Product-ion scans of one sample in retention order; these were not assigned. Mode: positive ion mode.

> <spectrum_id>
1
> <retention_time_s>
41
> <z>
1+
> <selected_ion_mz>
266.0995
|peak_mz|norm. int.|
|---:|---:|
|266.0996|100|
|255.9184|3|
|248.1120|2|
|248.0889|13|
|237.9081|13|
|222.1274|2|
|219.8978|2|
|204.0995|27|
|128.9508|3|
|84.9600|4|
//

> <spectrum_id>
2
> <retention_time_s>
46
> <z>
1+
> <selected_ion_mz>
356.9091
|peak_mz|norm. int.|
|---:|---:|
|308.1766|2|
|288.9218|34|
|287.8841|5|
|220.9345|78|
|90.9771|100|
//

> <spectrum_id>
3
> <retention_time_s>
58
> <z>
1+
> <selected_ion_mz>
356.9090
|peak_mz|norm. int.|
|---:|---:|
|288.9219|33|
|287.8852|6|
|220.9344|84|
|90.9771|100|
//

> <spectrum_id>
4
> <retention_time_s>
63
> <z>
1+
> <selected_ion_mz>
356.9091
|peak_mz|norm. int.|
|---:|---:|
|315.8849|2|
|308.1474|2|
|305.8931|2|
|288.9218|35|
|287.8846|4|
|220.9343|89|
|90.9771|100|
//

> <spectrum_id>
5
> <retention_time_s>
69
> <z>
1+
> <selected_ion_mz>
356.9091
|peak_mz|norm. int.|
|---:|---:|
|288.9219|35|
|288.8904|2|
|287.8855|5|
|220.9344|78|
|90.9771|100|
//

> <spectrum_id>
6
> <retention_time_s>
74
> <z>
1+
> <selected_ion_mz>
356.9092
|peak_mz|norm. int.|
|---:|---:|
|288.9217|37|
|287.8865|6|
|220.9344|83|
|90.9771|100|
//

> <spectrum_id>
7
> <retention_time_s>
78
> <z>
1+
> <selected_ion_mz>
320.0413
|peak_mz|norm. int.|
|---:|---:|
|320.0421|23|
|310.0574|55|
|292.0465|100|
|280.0469|8|
|274.0357|7|
|266.0676|16|
|248.0572|22|
|183.9895|11|
|165.9788|10|
|96.9578|8|
//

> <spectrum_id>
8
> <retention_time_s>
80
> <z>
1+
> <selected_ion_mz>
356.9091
|peak_mz|norm. int.|
|---:|---:|
|288.9539|2|
|288.9217|36|
|287.8847|4|
|220.9344|84|
|90.9771|100|
//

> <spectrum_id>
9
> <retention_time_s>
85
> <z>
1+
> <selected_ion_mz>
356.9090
|peak_mz|norm. int.|
|---:|---:|
|288.9214|40|
|287.8856|5|
|220.9342|86|
|90.9771|100|
//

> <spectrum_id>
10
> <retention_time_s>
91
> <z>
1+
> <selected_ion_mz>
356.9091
|peak_mz|norm. int.|
|---:|---:|
|288.9218|33|
|287.8849|4|
|220.9344|82|
|90.9771|100|
//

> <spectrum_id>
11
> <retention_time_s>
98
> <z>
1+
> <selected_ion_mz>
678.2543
|peak_mz|norm. int.|
|---:|---:|
|465.1543|100|
|419.1489|4|
|288.0751|33|
|270.0646|61|
|260.0801|4|
|252.0537|6|
|244.0853|4|
|242.0697|12|
|226.0748|3|
|214.1072|7|
//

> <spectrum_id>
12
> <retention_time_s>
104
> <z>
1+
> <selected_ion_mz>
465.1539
|peak_mz|norm. int.|
|---:|---:|
|465.1545|67|
|419.1486|5|
|288.0752|50|
|270.0647|100|
|260.0802|10|
|252.0533|8|
|244.0857|7|
|242.0697|34|
|226.0749|6|
|224.0596|7|
//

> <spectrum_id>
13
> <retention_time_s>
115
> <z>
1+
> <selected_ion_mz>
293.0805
|peak_mz|norm. int.|
|---:|---:|
|288.0751|61|
|270.0646|100|
|260.0810|22|
|252.0538|10|
|244.0855|10|
|242.0694|58|
|226.0749|10|
|224.0596|12|
|214.0758|6|
|90.9774|14|
//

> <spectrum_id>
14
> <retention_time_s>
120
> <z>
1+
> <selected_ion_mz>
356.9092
|peak_mz|norm. int.|
|---:|---:|
|308.0448|3|
|288.9216|36|
|287.8850|4|
|220.9344|77|
|90.9771|100|
//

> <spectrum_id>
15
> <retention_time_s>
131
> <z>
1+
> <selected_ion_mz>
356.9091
|peak_mz|norm. int.|
|---:|---:|
|308.0584|2|
|288.9217|35|
|287.8855|5|
|220.9344|88|
|90.9771|100|
//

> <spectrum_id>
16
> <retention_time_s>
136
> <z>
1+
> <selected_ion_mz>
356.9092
|peak_mz|norm. int.|
|---:|---:|
|288.9216|32|
|287.8847|6|
|220.9345|79|
|90.9771|100|
//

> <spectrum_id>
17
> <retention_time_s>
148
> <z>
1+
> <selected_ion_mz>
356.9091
|peak_mz|norm. int.|
|---:|---:|
|288.9217|38|
|287.8853|5|
|220.9345|86|
|90.9771|100|
//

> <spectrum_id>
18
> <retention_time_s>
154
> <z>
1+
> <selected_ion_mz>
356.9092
|peak_mz|norm. int.|
|---:|---:|
|307.9288|2|
|288.9217|34|
|287.8852|3|
|220.9344|85|
|90.9771|100|
//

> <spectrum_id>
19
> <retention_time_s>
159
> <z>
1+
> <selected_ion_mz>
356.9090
|peak_mz|norm. int.|
|---:|---:|
|288.9214|39|
|287.8844|6|
|220.9343|85|
|90.9771|100|
//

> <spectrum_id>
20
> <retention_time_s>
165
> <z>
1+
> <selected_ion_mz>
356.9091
|peak_mz|norm. int.|
|---:|---:|
|288.9219|34|
|287.8851|4|
|220.9343|84|
|90.9771|100|
//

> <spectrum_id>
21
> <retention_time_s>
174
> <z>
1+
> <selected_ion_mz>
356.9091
|peak_mz|norm. int.|
|---:|---:|
|288.9217|38|
|287.8850|5|
|220.9344|89|
|90.9771|100|
//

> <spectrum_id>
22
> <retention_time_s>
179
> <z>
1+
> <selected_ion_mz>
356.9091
|peak_mz|norm. int.|
|---:|---:|
|288.9217|34|
|287.8857|4|
|220.9344|72|
|90.9771|100|
//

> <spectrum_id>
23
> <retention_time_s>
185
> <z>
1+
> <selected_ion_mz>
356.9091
|peak_mz|norm. int.|
|---:|---:|
|288.9217|37|
|287.8857|5|
|220.9345|84|
|90.9771|100|
//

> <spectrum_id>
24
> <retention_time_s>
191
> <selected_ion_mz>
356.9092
|peak_mz|norm. int.|
|---:|---:|
|308.0269|2|
|288.9217|34|
|287.8850|4|
|220.9345|88|
|90.9771|100|
//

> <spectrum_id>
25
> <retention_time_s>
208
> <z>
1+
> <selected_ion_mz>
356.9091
|peak_mz|norm. int.|
|---:|---:|
|288.9217|35|
|287.8857|4|
|220.9345|79|
|90.9771|100|
//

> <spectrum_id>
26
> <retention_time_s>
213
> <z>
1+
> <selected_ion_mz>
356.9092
|peak_mz|norm. int.|
|---:|---:|
|288.9218|33|
|287.8856|4|
|220.9345|76|
|90.9771|100|
//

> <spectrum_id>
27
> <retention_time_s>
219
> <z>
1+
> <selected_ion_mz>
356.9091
|peak_mz|norm. int.|
|---:|---:|
|288.9218|35|
|288.8905|2|
|287.8851|4|
|220.9344|83|
|90.9771|100|
//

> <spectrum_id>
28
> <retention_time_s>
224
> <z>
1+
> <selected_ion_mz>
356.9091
|peak_mz|norm. int.|
|---:|---:|
|288.9214|34|
|287.8850|5|
|220.9343|83|
|90.9771|100|
//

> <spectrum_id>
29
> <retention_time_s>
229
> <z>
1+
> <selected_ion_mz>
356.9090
|peak_mz|norm. int.|
|---:|---:|
|288.9216|38|
|287.8849|5|
|220.9343|78|
|90.9771|100|
//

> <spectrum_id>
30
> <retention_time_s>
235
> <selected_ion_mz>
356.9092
|peak_mz|norm. int.|
|---:|---:|
|288.9216|33|
|287.8856|5|
|220.9344|83|
|90.9771|100|
//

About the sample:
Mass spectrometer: Q Exactive
Preparation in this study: Cells extracted with 20% MeOH; supernatants enriched and desalted by PPL solid phase extraction. Q Exactive, top5 DDA MS/MS, positive mode.
Method: Q Exactive, positive mode, top5 DDA
Material: standard kainic acid
Run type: standard
Dataset: Pseudonitzschia Cell Extracts 191228
MassIVE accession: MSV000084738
